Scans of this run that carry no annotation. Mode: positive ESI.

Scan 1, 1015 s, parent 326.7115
- large [25-100%]: 186.200
- small [0-25%]: 187.177	262.241	292.209

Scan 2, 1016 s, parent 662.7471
- large [25-100%]: 336.176	523.334	549.286	550.305	551.245	552.218	552.413	607.335	608.241
- small [0-25%]: 332.147	449.139	481.054	526.397	543.303	548.332	579.466	613.309	629.428	641.023	643.479	644.023	654.241

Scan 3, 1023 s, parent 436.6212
- large [25-100%]: 336.215	337.315	350.243	351.249
- small [0-25%]: 134.096	148.102	161.928	195.064	239.107	295.053	317.223	322.969	349.178	364.396	365.290	366.233	378.361	379.206	390.899	393.310	394.772	421.360

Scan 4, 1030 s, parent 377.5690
- large [25-100%]: 251.187	293.228
- small [0-25%]: 183.117	197.117	199.170	209.077	211.179	213.138	239.132	252.215	253.200	254.169	269.210	270.201	279.202	283.198	294.176	297.192	307.212	308.204	335.211

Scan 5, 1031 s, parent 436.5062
- large [25-100%]: 336.241	337.283	350.305	351.278
- small [0-25%]: 133.084	134.103	148.102	162.115	195.047	239.032	310.102	322.229	338.377	351.045	364.177	372.243	373.335	390.305	390.950	391.185	392.229	420.929

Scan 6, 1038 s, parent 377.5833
- large [25-100%]: 195.183	251.200	253.133	279.187	293.197	294.193	307.233
- small [0-25%]: 151.078	154.991	171.064	183.221	205.084	213.193	227.218	237.264	283.233	297.315	319.053	321.210	335.377	337.084	359.084

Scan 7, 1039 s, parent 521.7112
- large [25-100%]: 367.230	503.224
- small [0-25%]: 159.158	165.087	201.125	215.158	337.125	368.178	369.174	385.188	386.304	406.273	500.328	504.192	505.155

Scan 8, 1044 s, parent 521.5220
- large [25-100%]: 367.190	503.211
- small [0-25%]: 201.099	273.163	301.135	337.179	368.190	385.230	386.205	475.333	501.059	503.389	504.207	505.221

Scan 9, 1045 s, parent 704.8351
- large [25-100%]: 350.184	477.284	577.277	578.264
- small [0-25%]: 232.182	250.102	309.333	351.190	368.139	478.262	561.430	562.434	563.467	564.352	579.282	672.481	684.587	702.565

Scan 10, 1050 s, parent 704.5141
- large [25-100%]: 350.181	577.275	578.270
- small [0-25%]: 232.119	309.236	351.166	368.211	447.253	477.240	478.263	561.388	563.505	564.442	579.267	684.227	684.510	684.674	685.705	687.413	702.086	702.454

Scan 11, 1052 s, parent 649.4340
- large [25-100%]: 441.252	442.247	591.332	632.535	647.398
- small [0-25%]: 235.042	291.138	329.091	347.140	385.174	443.293	466.082	551.493	592.359	618.884	625.995	626.704	629.556	630.453	631.583	647.638	647.872

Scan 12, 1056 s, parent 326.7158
- large [25-100%]: 186.232
- small [0-25%]: 126.137	184.184	187.124	219.209	304.806	313.209

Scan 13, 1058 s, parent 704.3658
- large [25-100%]: 350.162	351.112	563.425	577.274	578.259	684.627	704.363
- small [0-25%]: 232.129	309.376	368.254	445.179	477.268	478.245	561.488	562.538	564.446	579.398	659.342	682.262	682.918	685.498	702.447

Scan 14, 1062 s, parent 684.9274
- large [25-100%]: 666.632	667.663
- small [0-25%]: 648.606	668.608

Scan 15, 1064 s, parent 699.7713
- large [25-100%]: 680.569	681.588	682.604
- small [0-25%]: 357.261	429.287	430.218	438.411	456.382	600.486	602.477	646.596	654.360	662.552	663.572	664.670	683.601

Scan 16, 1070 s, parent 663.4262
- large [25-100%]: 495.199	523.401	551.311	552.274	607.312	608.348
- small [0-25%]: 336.135	549.228	618.147	620.116	642.664	643.855	645.357	645.828	646.530	647.339	647.929

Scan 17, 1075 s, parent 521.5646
- large [25-100%]: 367.194	385.158
- small [0-25%]: 167.066	176.988	202.178	205.959	235.084	323.084	337.204	368.187	503.227	504.253

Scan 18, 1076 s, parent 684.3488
- large [25-100%]: 666.621	667.601
- small [0-25%]: 210.139	282.320	455.282	555.303	648.612	649.630	668.394

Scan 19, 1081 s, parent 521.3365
- large [25-100%]: 367.220	368.204	386.184
- small [0-25%]: 177.043	180.022	191.183	201.205	217.068	229.991	253.053	343.183	385.186	399.116	420.982	423.903	453.152	473.898	474.772	476.211	502.084	503.156	504.327

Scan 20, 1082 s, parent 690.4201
- large [25-100%]: 350.150	549.435	563.256	577.280	648.071	650.091	659.084
- small [0-25%]: 336.179	463.231	477.303	550.337	564.260	578.217	582.584	631.366	643.837	649.058	668.054	668.548	671.750	672.253	680.805

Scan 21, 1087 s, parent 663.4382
- large [25-100%]: 551.291	552.206	607.330	608.332
- small [0-25%]: 491.508	495.232	496.152	506.166	523.587	549.309	588.585	609.256	615.558	619.027	642.201	642.657	643.362	644.614	646.310	646.805	647.233	648.134

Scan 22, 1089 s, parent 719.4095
- large [25-100%]: 511.205	577.501	579.492	619.411	640.131	640.943	642.907	643.318	644.022	651.274	658.478	659.776	661.691	674.192	685.196	703.460	715.057	715.718	716.240	716.636	717.253	717.513

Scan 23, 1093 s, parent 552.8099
- large [25-100%]: 326.180	361.873	493.819
- small [0-25%]: 362.898	363.824	455.117	461.303	472.692	473.520	491.071	491.502	491.716	492.171	492.480	492.964	494.982	508.449	511.888	523.329	523.591	524.594	534.147

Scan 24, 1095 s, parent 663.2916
- large [25-100%]: 551.276	607.327	608.315
- small [0-25%]: 436.411	490.209	495.222	496.089	522.835	544.331	549.310	550.175	552.214	552.350	552.588	553.210	635.350	641.098	645.100	647.371

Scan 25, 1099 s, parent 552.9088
- large [25-100%]: 361.894	492.880
- small [0-25%]: 326.086	362.896	363.805	455.227	472.677	475.405	477.275	490.889	491.242	491.907	492.475	493.386	494.236	494.790	495.398	505.140	522.729	523.389	523.685	524.062

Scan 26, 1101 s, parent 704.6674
- large [25-100%]: 350.232	351.183	477.211	577.255	578.230
- small [0-25%]: 368.157	430.741	449.178	478.241	563.571	595.952	597.803	613.366	640.680	643.477	658.034	659.082	659.797	678.491	678.613	680.953	697.209

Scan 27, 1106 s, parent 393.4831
- large [25-100%]: 154.991	251.140	267.191	268.169	269.157	321.225	335.199	376.278
- small [0-25%]: 195.147	217.959	227.022	235.178	241.113	268.259	291.280	306.148	309.117	349.004	365.046	373.869	374.214	377.208

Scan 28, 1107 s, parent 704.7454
- large [25-100%]: 350.169	577.256	578.227
- small [0-25%]: 209.178	232.105	317.866	368.180	378.811	428.202	539.930	567.730	572.866	586.085	589.335	604.024	657.703	657.996	659.155	678.837	681.116	684.866	697.499

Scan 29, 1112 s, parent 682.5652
- large [25-100%]: 210.123
- small [0-25%]: 211.108	411.878	427.332	455.138	456.235	555.291	583.834	590.304	618.028	621.928	622.592	625.241	631.712	640.935	655.368	660.554	663.377	664.235	665.012	665.670	673.737

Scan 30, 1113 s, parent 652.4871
- large [25-100%]: 244.129	440.222	552.714	553.690
- small [0-25%]: 296.116	335.178	408.712	417.808	441.165	547.866	551.786	552.277	562.584	572.927	575.683	602.925	606.736	625.211	635.208	637.942	638.217	638.386

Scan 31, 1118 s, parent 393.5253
- large [25-100%]: 251.173	268.159	269.141	376.324
- small [0-25%]: 149.047	185.159	224.272	243.178	267.143	270.186	270.335	293.296	305.091	309.121	310.053	311.241	335.376	374.124	374.306	375.231	377.301	379.093

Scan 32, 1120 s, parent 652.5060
- large [25-100%]: 244.137	440.248	441.221	552.720	553.752	637.980
- small [0-25%]: 196.106	244.986	245.237	308.085	356.022	409.147	461.022	551.578	578.365	587.585	592.338	606.668	607.373	614.462	636.185	650.522

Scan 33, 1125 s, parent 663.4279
- large [25-100%]: 551.276	607.320
- small [0-25%]: 247.047	334.079	420.210	475.022	491.087	495.214	496.334	503.335	525.836	552.214	597.025	607.664	608.303	617.160	640.745	641.772	642.083	645.397	647.390	655.871

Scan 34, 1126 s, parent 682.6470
- large [25-100%]: 210.112	211.153	654.308	681.126
- small [0-25%]: 228.067	455.235	456.117	472.895	538.306	555.237	556.078	590.975	602.147	607.778	608.673	609.285	625.273	634.696	637.647	652.328	663.656	673.584

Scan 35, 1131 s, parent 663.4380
- large [25-100%]: 551.259	552.245	607.311
- small [0-25%]: 333.147	333.993	471.671	486.435	492.428	495.212	496.177	523.147	574.025	583.699	602.091	605.059	608.242	615.813	617.923	622.081	624.616	642.344	645.399

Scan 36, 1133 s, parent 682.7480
- large [25-100%]: 210.128	228.094	555.244
- small [0-25%]: 200.084	447.991	455.282	490.221	556.241	575.616	603.650	605.616	640.957	654.093	654.524	656.288	656.667	659.647	662.128	668.178	673.147	674.750	680.616

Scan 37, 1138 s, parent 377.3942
- large [25-100%]: 157.183	185.090	197.109	251.175	252.191	265.177	293.250	307.184	308.147	335.167
- small [0-25%]: 144.959	171.105	173.147	182.085	183.149	209.118	253.131	281.283	283.272	316.040	334.022	363.959

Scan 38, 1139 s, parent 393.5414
- large [25-100%]: 268.121	269.156	307.223	359.272	376.219
- small [0-25%]: 199.028	211.144	221.195	224.143	251.169	252.068	263.272	267.161	311.259	325.272	335.121	336.336	352.803	369.994	371.806	373.096	375.309

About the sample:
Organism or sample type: Fungi
Instrument: amaZon X
Preparation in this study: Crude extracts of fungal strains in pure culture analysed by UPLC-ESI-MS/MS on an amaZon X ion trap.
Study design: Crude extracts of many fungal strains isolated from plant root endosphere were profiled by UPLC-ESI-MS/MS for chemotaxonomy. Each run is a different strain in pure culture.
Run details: material: crude extract of pure fungal culture; setting: root endosphere isolate; method: UPLC-ESI-MS/MS, amaZon X
Project: Metabolomics-based chemotaxonomy of root endophytic fungi - UPLC-ESI-MS/MS dataset
Tags: Endophytes, Fungi
Accession: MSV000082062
